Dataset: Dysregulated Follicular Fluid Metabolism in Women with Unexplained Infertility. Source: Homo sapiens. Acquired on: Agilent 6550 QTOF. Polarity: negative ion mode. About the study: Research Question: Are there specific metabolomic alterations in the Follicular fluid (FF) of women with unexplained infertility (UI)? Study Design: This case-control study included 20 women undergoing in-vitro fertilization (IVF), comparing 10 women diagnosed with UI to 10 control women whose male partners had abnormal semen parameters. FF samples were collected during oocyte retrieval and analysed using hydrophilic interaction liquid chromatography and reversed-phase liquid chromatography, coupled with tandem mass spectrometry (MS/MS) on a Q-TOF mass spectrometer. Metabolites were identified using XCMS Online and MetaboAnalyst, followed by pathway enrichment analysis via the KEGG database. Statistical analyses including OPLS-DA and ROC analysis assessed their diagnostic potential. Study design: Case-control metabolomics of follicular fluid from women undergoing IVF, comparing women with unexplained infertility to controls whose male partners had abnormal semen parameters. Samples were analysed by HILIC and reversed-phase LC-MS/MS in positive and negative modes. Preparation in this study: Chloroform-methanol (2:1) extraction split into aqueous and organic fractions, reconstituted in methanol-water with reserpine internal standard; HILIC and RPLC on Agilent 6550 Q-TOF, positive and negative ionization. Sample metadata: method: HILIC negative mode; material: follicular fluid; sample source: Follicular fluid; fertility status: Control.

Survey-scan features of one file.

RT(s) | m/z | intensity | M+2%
39 | 327.1806 | 1.8e3 | -
65 | 643.2333 | 1.5e6 | 35
65 | 374.2379 | 1.5e5 | -
65 | 420.2425 | 3.3e4 | -
65 | 944.8036 | 7.8e3 | 92
72 | 802.5494 | 3.7e5 | -
72 | 826.5492 | 2.7e5 | -
72 | 818.5313 | 2.3e5 | -
72 | 830.5782 | 2.2e5 | -
72 | 828.5621 | 1.9e5 | -
72 | 854.5788 | 1.7e5 | -
72 | 804.5619 | 1.6e5 | -
72 | 850.5493 | 1.0e5 | -
72 | 852.5614 | 7.0e4 | -
72 | 856.5911 | 6.5e4 | -
72 | 878.5768 | 3.1e4 | -
72 | 357.2728 | 2.8e4 | -
72 | 880.5893 | 1.7e4 | -
72 | 800.5289 | 1.2e4 | -
72 | 838.5792 | 1.2e4 | -
72 | 812.5628 | 9.4e3 | -
72 | 359.2865 | 4.7e3 | -
76 | 792.5221 | 4.4e5 | -
76 | 794.5310 | 3.2e5 | 24
76 | 820.5501 | 3.0e5 | 39
76 | 281.2427 | 6.1e4 | -
76 | 742.5282 | 5.1e4 | -
76 | 279.2270 | 5.0e4 | -
76 | 768.5357 | 2.7e4 | -
76 | 770.5539 | 2.4e4 | -
76 | 744.5415 | 2.3e4 | -
76 | 303.2266 | 1.9e4 | -
76 | 778.5438 | 1.3e4 | 41
76 | 283.2571 | 1.1e4 | -
76 | 329.2414 | 9.5e3 | -
76 | 411.3757 | 7.4e3 | -
76 | 397.3606 | 6.0e3 | -
76 | 772.5661 | 5.1e3 | -
76 | 808.5416 | 4.7e3 | -
76 | 305.2414 | 3.7e3 | -
